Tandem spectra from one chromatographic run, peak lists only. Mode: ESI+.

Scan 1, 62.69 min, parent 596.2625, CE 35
above 50% of base peak: m/z 564.283
10-50%: m/z 449.290; 578.337; 381.349; 467.079; 435.109; 448.537; 577.717; 417.163
below 10%: m/z 521.327; 316.272; 174.993; 342.307; 399.280; 492.276; 546.335; 298.298; 262.296; 364.145; 588.032; 271.331; 560.516

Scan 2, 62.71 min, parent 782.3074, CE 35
above 50% of base peak: m/z 653.413
10-50%: m/z 327.259
below 10%: m/z 455.287; 635.332; 584.363; 578.307; 509.340; 764.372

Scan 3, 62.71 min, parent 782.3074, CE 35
above 50% of base peak: m/z 653.382
10-50%: m/z 654.406; 327.273; 455.291
below 10%: m/z 584.312; 635.372; 509.328; 578.253; 764.416; 328.256; 456.370; 585.316; 707.411; 765.496; 377.222; 636.458; 566.389

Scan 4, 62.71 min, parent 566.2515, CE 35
above 50% of base peak: m/z 550.302
10-50%: m/z 421.337; 549.192; 403.323; 406.293; 475.342; 275.172; 420.322
below 10%: m/z 318.312; 402.406; 277.223; 274.164; 439.319; 405.297; 276.215; 493.344; 401.214; 404.252; 317.306; 235.156; 179.063; 180.035

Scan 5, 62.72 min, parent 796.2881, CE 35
above 50% of base peak: m/z 651.345; 669.344
10-50%: m/z 668.586; 576.298; 780.478
below 10%: m/z 723.406; 594.238; 650.249; 593.265; 779.659; 667.448; 575.331; 722.467; 652.286

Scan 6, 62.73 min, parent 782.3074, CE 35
above 50% of base peak: m/z 653.378
10-50%: m/z 654.364; 327.226; 455.264
below 10%: m/z 584.250; 635.364; 509.332; 578.324; 764.367; 328.207; 456.362; 707.369; 636.368; 585.334; 377.186; 506.297; 510.442

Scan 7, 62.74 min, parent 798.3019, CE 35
above 50% of base peak: m/z 651.387; 669.352
10-50%: m/z 668.543; 576.366; 723.391; 780.489
below 10%: m/z 594.258; 650.475; 667.441; 575.505; 593.200; 779.541; 705.395

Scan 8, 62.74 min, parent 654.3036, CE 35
above 50% of base peak: m/z 636.328; 419.275
10-50%: m/z 218.083; 401.322; 637.441; 200.061; 275.110; 273.133; 316.189; 362.330; 402.377; 420.317
below 10%: m/z 507.374; 618.469; 215.044; 241.284; 579.490; 298.150; 262.283; 373.319; 274.207; 396.316

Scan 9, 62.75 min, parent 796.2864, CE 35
above 50% of base peak: m/z 667.319
10-50%: m/z 649.331; 574.200; 592.200; 778.407; 721.365
below 10%: m/z 666.705; 291.280; 546.398; 564.362; 469.290; 489.350; 575.235; 523.365; 703.335; 650.236

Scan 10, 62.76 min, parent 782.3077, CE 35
above 50% of base peak: m/z 653.377
10-50%: m/z 327.251; 654.463; 455.283
below 10%: m/z 584.273; 635.367; 509.337; 764.440; 578.327; 328.192; 377.214; 585.316; 506.274; 510.358; 456.348; 707.387

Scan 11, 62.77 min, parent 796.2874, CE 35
above 50% of base peak: m/z 667.309
10-50%: m/z 649.306; 574.265; 592.368; 778.469; 721.285
below 10%: m/z 291.249; 546.219; 469.278; 489.385; 564.380; 703.327; 650.401; 523.415; 752.530

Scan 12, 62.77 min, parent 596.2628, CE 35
above 50% of base peak: m/z 564.135
10-50%: m/z 449.336; 381.245; 578.449; 467.096; 577.542; 417.278; 435.312; 448.699; 175.078; 316.187
below 10%: m/z 521.373; 342.316; 298.296; 314.078; 399.341; 546.399; 489.212; 248.268; 447.308; 288.245; 347.346

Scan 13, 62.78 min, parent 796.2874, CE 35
above 50% of base peak: m/z 651.392; 669.449
10-50%: m/z 668.511; 576.415; 780.458; 650.580; 723.356; 594.282
below 10%: m/z 779.518; 575.609; 667.438; 593.518; 722.340; 705.368; 592.554; 649.611; 491.388

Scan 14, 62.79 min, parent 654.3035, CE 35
above 50% of base peak: m/z 636.371; 419.287
10-50%: m/z 401.344; 637.377; 218.125; 200.161; 275.254; 362.121; 273.221; 316.267; 507.365; 420.338
below 10%: m/z 402.381; 241.242; 317.266; 373.285; 274.335; 492.379; 215.129; 396.201; 618.371; 579.416

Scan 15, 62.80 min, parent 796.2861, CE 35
above 50% of base peak: m/z 667.295
10-50%: m/z 649.366; 574.254; 592.354; 778.376
below 10%: m/z 721.479; 291.259; 564.344; 546.346; 720.854; 650.385; 489.351; 469.414; 764.478; 523.294

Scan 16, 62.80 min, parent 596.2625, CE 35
above 50% of base peak: m/z 564.126
10-50%: m/z 449.292; 578.280; 381.421; 467.084; 435.198; 577.387; 417.318; 174.965; 316.262; 521.287
below 10%: m/z 342.322; 314.281; 399.311; 346.407; 249.197; 546.345; 559.413; 301.065; 237.136; 289.191; 263.194

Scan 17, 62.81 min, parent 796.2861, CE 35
above 50% of base peak: m/z 667.334; 668.334
10-50%: m/z 649.350; 650.368; 592.266; 575.374; 574.298; 778.387; 779.498; 593.375; 721.374
below 10%: m/z 291.210; 722.405; 469.319; 565.411; 546.291; 564.303; 489.462; 764.453; 651.468; 752.564; 292.182

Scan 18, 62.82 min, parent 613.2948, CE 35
above 50% of base peak: m/z 595.295; 459.163; 594.464; 580.324
10-50%: m/z 581.180; 452.361; 562.467; 427.319; 563.331; 576.862
below 10%: m/z 465.325; 453.317; 451.529; 537.573; 596.584; 484.444; 441.428; 434.055; 567.244; 435.436; 353.113; 259.172

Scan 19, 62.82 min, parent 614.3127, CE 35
above 50% of base peak: m/z 596.399
10-50%: m/z 595.306; 467.258; 459.298; 460.241; 582.307; 306.105; 484.831; 307.210; 427.399; 564.514; 581.306
below 10%: m/z 540.605; 339.089; 539.458; 604.888; 453.401; 569.329; 275.290; 521.359; 449.055; 383.025

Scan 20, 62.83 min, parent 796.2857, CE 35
above 50% of base peak: m/z 667.346
10-50%: m/z 668.319; 649.388; 574.285; 650.390; 592.289; 778.387; 575.290; 721.314
below 10%: m/z 593.386; 291.240; 779.524; 722.332; 489.459; 564.418; 546.404; 703.298; 469.243; 764.292; 292.240; 523.323

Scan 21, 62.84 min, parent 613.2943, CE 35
above 50% of base peak: m/z 595.305; 580.341; 594.557
10-50%: m/z 452.268; 459.086; 581.295; 451.330; 465.295; 427.297; 483.320; 579.644; 563.268; 466.369; 553.195; 380.267
below 10%: m/z 562.320; 537.039; 234.218; 551.729; 450.232; 530.239; 434.375

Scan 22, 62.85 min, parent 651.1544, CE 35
above 50% of base peak: m/z 271.114; 519.124
below 10%: m/z 433.168; 565.219; 632.517; 475.167; 633.444; 262.242; 606.759; 403.123

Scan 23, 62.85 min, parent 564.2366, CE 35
above 50% of base peak: m/z 489.242; 546.259
10-50%: m/z 435.273; 417.360; 547.427; 386.331; 461.282
below 10%: m/z 502.306; 454.293; 518.438; 385.265; 234.101; 416.686; 536.367; 257.227; 289.223; 405.419; 434.301; 389.320; 384.326; 466.322; 314.225

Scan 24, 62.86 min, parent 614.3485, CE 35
above 50% of base peak: m/z 596.279
10-50%: m/z 595.295; 485.154; 459.108; 564.203; 460.223; 467.468; 539.251; 307.165; 427.278; 582.345; 581.498; 441.206; 435.354
below 10%: m/z 306.212; 484.532; 570.718; 524.588; 323.242; 466.449; 231.019; 428.062

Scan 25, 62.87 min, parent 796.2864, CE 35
above 50% of base peak: m/z 667.338
10-50%: m/z 668.302; 649.347; 574.253; 592.314; 650.365; 778.377; 721.303
below 10%: m/z 575.350; 593.260; 779.471; 291.199; 469.255; 722.370; 564.338; 546.338; 523.201; 703.392; 489.317; 565.387

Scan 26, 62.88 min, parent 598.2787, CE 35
above 50% of base peak: m/z 469.281
10-50%: m/z 451.280; 566.346; 548.314; 523.443; 437.251; 580.314
below 10%: m/z 323.171; 366.275; 291.145; 565.381; 419.227; 579.515; 367.202; 301.168

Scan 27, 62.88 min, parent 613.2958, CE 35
above 50% of base peak: m/z 595.277
10-50%: m/z 594.499; 459.131; 580.243; 563.417; 581.329; 427.193; 441.165; 452.320; 465.347
below 10%: m/z 537.463; 548.763; 595.960; 466.436; 577.574; 484.263; 475.455; 562.124; 547.355; 417.857; 453.477; 458.488

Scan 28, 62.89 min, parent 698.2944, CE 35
above 50% of base peak: m/z 680.299
10-50%: m/z 244.090; 662.327; 632.445; 226.190; 644.332; 679.492; 388.172
below 10%: m/z 352.062; 196.130; 419.183; 437.083; 569.276; 673.018; 401.208; 211.164; 661.646; 614.184; 653.399; 578.740; 633.924; 652.071

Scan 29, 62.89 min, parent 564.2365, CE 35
above 50% of base peak: m/z 489.276; 546.358
10-50%: m/z 417.314; 435.292; 547.411; 386.303; 461.286; 434.686; 545.636; 502.378
below 10%: m/z 385.342; 257.062; 384.370; 518.157; 466.182; 443.234; 387.464; 555.586; 454.337; 289.221; 234.241; 389.287

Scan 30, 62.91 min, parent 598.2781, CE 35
above 50% of base peak: m/z 469.251
10-50%: m/z 548.343; 451.336; 437.333; 580.329; 523.351
below 10%: m/z 566.388; 366.178; 323.177; 291.228; 565.341; 579.452; 419.323; 367.242

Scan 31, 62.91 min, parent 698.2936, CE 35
above 50% of base peak: m/z 680.272
10-50%: m/z 244.069; 662.486; 644.208; 388.216; 226.116
below 10%: m/z 632.256; 196.087; 401.176; 523.535; 626.529; 316.231; 273.194; 653.372; 648.638; 437.158; 551.021; 624.810; 418.942; 617.224; 476.250; 622.951

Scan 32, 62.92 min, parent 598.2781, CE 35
above 50% of base peak: m/z 469.260
10-50%: m/z 470.265; 548.295; 580.299; 366.148; 566.297
below 10%: m/z 451.305; 523.253; 437.223; 323.115; 581.318; 291.201; 367.248; 549.412; 419.285; 438.279; 452.293; 567.274; 524.351; 324.290

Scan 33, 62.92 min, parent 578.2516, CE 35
above 50% of base peak: m/z 560.209
10-50%: m/z 413.343; 285.145; 431.374; 287.204; 449.122; 485.403; 416.349; 450.204
below 10%: m/z 403.368; 234.095; 274.166; 177.071; 503.272; 542.495; 303.118; 310.234; 398.174; 330.315; 328.339; 550.155; 370.248

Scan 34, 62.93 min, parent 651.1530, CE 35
above 50% of base peak: m/z 271.093; 519.238
below 10%: m/z 633.147; 433.140; 565.324; 474.985; 634.065

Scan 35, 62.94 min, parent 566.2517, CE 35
above 50% of base peak: m/z 548.313
10-50%: m/z 419.235; 549.395; 401.242; 404.245; 473.286; 316.224
below 10%: m/z 274.112; 275.252; 179.096; 273.166; 420.256; 437.124; 402.214; 233.102; 491.280; 241.191; 520.294; 504.449; 474.400; 530.348; 162.042

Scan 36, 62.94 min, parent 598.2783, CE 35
above 50% of base peak: m/z 469.241
10-50%: m/z 548.339; 437.160; 366.221; 451.339; 566.270; 523.314; 323.204
below 10%: m/z 580.316; 291.214; 367.353; 565.224; 419.294

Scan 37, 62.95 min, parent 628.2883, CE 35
above 50% of base peak: m/z 596.225
10-50%: m/z 564.239; 467.290
below 10%: m/z 435.295; 610.448; 578.313; 609.412; 546.305

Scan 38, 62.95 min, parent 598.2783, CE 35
above 50% of base peak: m/z 469.295
10-50%: m/z 470.340; 548.345; 566.203; 580.327
below 10%: m/z 366.227; 437.280; 523.332; 323.224; 451.342; 367.262; 581.336; 291.203; 452.438; 549.433; 419.306; 524.351; 567.272

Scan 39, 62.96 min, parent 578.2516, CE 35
above 50% of base peak: m/z 560.272
10-50%: m/z 285.212; 413.273; 431.361; 485.409; 177.139; 287.174; 450.301; 416.205; 449.148; 314.278
below 10%: m/z 403.307; 516.354; 328.260; 274.217; 542.494; 288.243; 398.268; 561.059; 240.231; 402.444; 414.250

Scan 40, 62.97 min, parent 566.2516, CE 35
above 50% of base peak: m/z 548.316
10-50%: m/z 419.257; 401.269; 404.232; 473.301; 275.214; 316.236
below 10%: m/z 273.163; 178.991; 274.117; 233.033; 504.416; 491.359; 241.170; 520.352; 271.066; 530.412; 437.149; 215.070; 386.231; 373.309; 162.005

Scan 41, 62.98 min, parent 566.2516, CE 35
above 50% of base peak: m/z 548.275
10-50%: m/z 419.276; 401.308; 549.312; 404.234; 473.324; 316.262
below 10%: m/z 273.157; 275.164; 274.127; 179.107; 437.051; 402.270; 420.384; 233.072; 491.283; 215.146; 530.389; 241.189; 504.404; 161.962; 520.349

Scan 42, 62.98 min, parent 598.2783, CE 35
above 50% of base peak: m/z 469.300
10-50%: m/z 470.361; 548.284; 566.251
below 10%: m/z 366.196; 580.318; 437.243; 523.332; 323.212; 451.313; 367.285; 549.397; 581.311; 291.175; 567.255; 524.406; 452.306; 419.273; 324.287; 438.274

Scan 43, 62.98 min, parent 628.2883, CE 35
above 50% of base peak: m/z 596.214
10-50%: m/z 564.234; 467.240
below 10%: m/z 435.224; 578.344; 610.361; 609.343

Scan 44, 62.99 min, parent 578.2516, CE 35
above 50% of base peak: m/z 560.360; 413.244; 285.176
10-50%: m/z 431.356; 485.368; 287.232; 176.983; 314.309; 288.248; 416.336; 559.451; 449.087; 503.263; 450.224; 274.136
below 10%: m/z 328.224; 402.387; 398.141; 516.414; 331.347; 403.389; 303.293

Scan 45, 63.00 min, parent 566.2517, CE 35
above 50% of base peak: m/z 548.294
10-50%: m/z 419.208; 401.249; 404.343; 473.279; 316.188; 275.206; 273.137
below 10%: m/z 274.114; 178.996; 233.033; 504.323; 491.289; 437.120; 215.137; 520.274; 530.324; 271.135; 318.302; 161.936; 241.231; 402.336

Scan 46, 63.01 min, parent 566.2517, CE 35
above 50% of base peak: m/z 548.290
10-50%: m/z 549.316; 419.248; 401.286; 404.299; 473.298; 275.217; 316.293
below 10%: m/z 273.175; 274.149; 179.026; 420.337; 402.257; 437.050; 233.057; 405.308; 474.388; 491.254; 241.209; 215.014; 520.405; 318.298

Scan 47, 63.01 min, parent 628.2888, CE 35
above 50% of base peak: m/z 596.162; 564.350
10-50%: m/z 467.212
below 10%: m/z 435.238; 563.717; 609.672; 578.219

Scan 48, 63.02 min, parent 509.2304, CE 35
above 50% of base peak: m/z 491.314
10-50%: m/z 404.233; 217.089; 275.157; 292.143
below 10%: m/z 463.178; 241.162; 362.292; 445.224; 318.309; 473.300; 171.100; 447.441; 386.348; 316.194; 358.391; 370.142; 251.032

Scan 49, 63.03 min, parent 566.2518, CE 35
above 50% of base peak: m/z 548.294
10-50%: m/z 401.244; 419.362; 404.409; 473.364; 316.269; 273.173
below 10%: m/z 275.217; 178.961; 274.132; 233.091; 437.256; 241.235; 215.090; 403.806; 271.139; 530.335; 504.497; 162.066; 420.357; 520.421; 491.393

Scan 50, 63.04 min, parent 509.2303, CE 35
above 50% of base peak: m/z 491.272
10-50%: m/z 275.147; 404.336; 217.115
below 10%: m/z 241.130; 463.309; 292.149; 362.355; 445.381; 473.314; 318.255; 447.333; 386.308; 291.269; 358.240; 316.296; 171.012; 273.208; 251.127; 370.444; 302.279

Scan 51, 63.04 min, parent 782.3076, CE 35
above 50% of base peak: m/z 654.437
10-50%: m/z 655.437; 653.546; 636.394
below 10%: m/z 579.374; 637.406; 327.258; 328.240; 635.535; 456.322; 585.320; 708.349; 580.395; 455.318; 510.302; 578.290; 765.454; 561.389; 766.406; 709.375; 329.259

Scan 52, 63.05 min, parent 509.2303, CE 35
above 50% of base peak: m/z 491.307; 492.327
10-50%: m/z 217.086; 404.205; 275.216; 405.367; 241.111; 276.278
below 10%: m/z 463.319; 362.201; 292.121; 293.236; 363.268; 242.147; 464.377; 446.375; 218.085; 318.175; 316.243; 171.146; 380.087; 251.072

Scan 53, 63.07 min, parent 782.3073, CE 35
above 50% of base peak: m/z 653.420
10-50%: m/z 635.406
below 10%: m/z 578.327; 327.229; 455.361; 707.347; 560.352; 764.414; 509.453; 584.286

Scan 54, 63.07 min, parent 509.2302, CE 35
above 50% of base peak: m/z 491.290
10-50%: m/z 404.298; 275.132; 217.042; 241.151
below 10%: m/z 292.141; 362.232; 463.314; 445.229; 386.309; 171.022; 318.345; 291.245; 273.142; 251.151; 473.374; 358.306; 316.321; 447.430; 370.284; 234.128; 302.277

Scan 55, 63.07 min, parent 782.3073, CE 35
above 50% of base peak: m/z 654.405; 655.387
10-50%: m/z 653.576; 636.413; 637.374
below 10%: m/z 327.225; 579.291; 580.325; 328.210; 456.309; 765.539; 585.349; 635.528; 455.305; 578.337; 561.303; 708.373; 457.340; 709.338; 510.413; 329.204; 551.352

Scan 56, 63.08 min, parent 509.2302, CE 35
above 50% of base peak: m/z 491.298; 492.318
10-50%: m/z 217.097; 404.276; 275.203
below 10%: m/z 241.126; 405.276; 292.115; 362.239; 463.331; 276.263; 316.268; 464.378; 363.330; 171.005; 445.310; 218.124; 242.210; 473.307; 447.342; 251.056; 386.414

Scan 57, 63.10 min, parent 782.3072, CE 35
above 50% of base peak: m/z 653.376
10-50%: m/z 635.373
below 10%: m/z 578.334; 327.230; 455.347; 707.406; 560.371; 584.346; 764.376; 509.418

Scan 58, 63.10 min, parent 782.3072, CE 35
above 50% of base peak: m/z 654.445
10-50%: m/z 655.403; 653.472; 636.398
below 10%: m/z 579.328; 327.243; 637.391; 328.248; 585.344; 635.515; 456.344; 765.343; 708.338; 510.400; 561.358; 455.282; 578.305

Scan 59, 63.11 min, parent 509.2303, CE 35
above 50% of base peak: m/z 491.316; 492.290
10-50%: m/z 217.078; 275.164; 404.212; 405.297; 276.259; 241.167; 292.158
below 10%: m/z 463.332; 218.101; 362.310; 464.410; 446.337; 445.213; 318.319; 242.287; 171.031; 363.255; 293.244; 447.385; 316.243

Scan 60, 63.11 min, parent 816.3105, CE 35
above 50% of base peak: m/z 687.421
10-50%: m/z 669.306; 612.406; 651.327; 741.467
below 10%: m/z 594.294; 798.585; 511.446; 723.183; 670.560; 584.318; 419.363; 576.272; 595.303; 611.791; 543.304; 740.854; 797.537; 668.477

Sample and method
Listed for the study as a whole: Petroselinum crispum, blank sample
Mass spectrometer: LTQ-FT (Thermo Fisher Scientific)
This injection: treatment: cultivation shelf grown; cultivar: Paramount; tissue: root; organism: Petroselinum crispum
Data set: LC-MS analysis of parsley
Repository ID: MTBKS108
